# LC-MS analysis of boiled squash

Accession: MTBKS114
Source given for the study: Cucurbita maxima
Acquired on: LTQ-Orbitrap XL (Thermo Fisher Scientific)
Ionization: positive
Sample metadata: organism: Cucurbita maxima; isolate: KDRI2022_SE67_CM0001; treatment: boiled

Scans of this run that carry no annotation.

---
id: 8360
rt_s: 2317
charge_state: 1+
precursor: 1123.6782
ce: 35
masses: [863.449, 994.486, 1037.580, 1065.600, 1095.526, 1105.594]
heights: [2, 8, 5, 100, 3, 25]

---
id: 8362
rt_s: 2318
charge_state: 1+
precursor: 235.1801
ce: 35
masses: [86.019, 87.076]
heights: [100, 6]

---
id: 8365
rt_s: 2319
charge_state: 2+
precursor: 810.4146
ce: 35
masses: [665.826, 666.581, 679.993, 680.937, 722.588, 727.572, 736.362, 737.052, 787.828, 788.549, 793.174, 994.400, 1065.424, 1066.467, 1164.473, 1165.411, 1221.478, 1222.527]
heights: [13, 12, 86, 12, 22, 8, 100, 77, 15, 17, 11, 7, 16, 8, 32, 18, 12, 9]

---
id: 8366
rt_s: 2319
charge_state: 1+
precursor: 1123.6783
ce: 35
masses: [863.486, 994.526, 1037.517, 1065.605, 1095.543, 1105.613]
heights: [2, 8, 4, 100, 3, 24]

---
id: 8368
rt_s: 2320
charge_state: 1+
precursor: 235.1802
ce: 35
masses: [86.019, 87.088]
heights: [100, 5]

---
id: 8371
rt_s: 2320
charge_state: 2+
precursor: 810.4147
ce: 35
masses: [665.868, 666.623, 679.857, 680.581, 722.392, 723.051, 728.108, 736.343, 737.014, 787.821, 788.556, 994.513, 1065.486, 1066.392, 1164.416, 1165.498, 1221.571, 1222.470]
heights: [13, 12, 58, 41, 10, 13, 8, 100, 70, 17, 15, 8, 11, 7, 33, 16, 12, 9]

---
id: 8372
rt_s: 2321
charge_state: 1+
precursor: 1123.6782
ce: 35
masses: [863.494, 994.536, 1037.594, 1065.537, 1066.606, 1095.577, 1105.555]
heights: [2, 8, 5, 100, 2, 4, 24]

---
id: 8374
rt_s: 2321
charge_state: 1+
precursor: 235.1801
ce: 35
masses: [86.022, 87.047]
heights: [100, 5]

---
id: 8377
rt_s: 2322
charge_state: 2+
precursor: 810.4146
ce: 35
masses: [665.830, 666.521, 679.778, 680.479, 722.315, 723.022, 727.631, 736.534, 737.462, 788.104, 793.315, 994.314, 1065.490, 1066.489, 1164.462, 1165.554, 1221.522, 1222.529]
heights: [8, 8, 27, 30, 8, 9, 6, 100, 14, 16, 5, 5, 7, 5, 19, 13, 9, 6]

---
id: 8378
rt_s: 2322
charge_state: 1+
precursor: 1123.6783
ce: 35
masses: [863.475, 994.473, 1037.567, 1065.571, 1066.563, 1095.585, 1105.603]
heights: [2, 7, 4, 100, 2, 4, 24]

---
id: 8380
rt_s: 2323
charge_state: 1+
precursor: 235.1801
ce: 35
masses: [86.044, 87.084]
heights: [100, 5]

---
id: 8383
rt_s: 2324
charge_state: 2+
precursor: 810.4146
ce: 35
masses: [666.091, 679.829, 680.470, 722.708, 727.745, 736.517, 737.432, 788.048, 788.860, 793.631, 994.362, 1065.406, 1066.409, 1164.453, 1165.462, 1166.485, 1221.536, 1222.545]
heights: [16, 30, 29, 15, 5, 100, 16, 16, 4, 5, 4, 10, 4, 20, 11, 4, 9, 5]
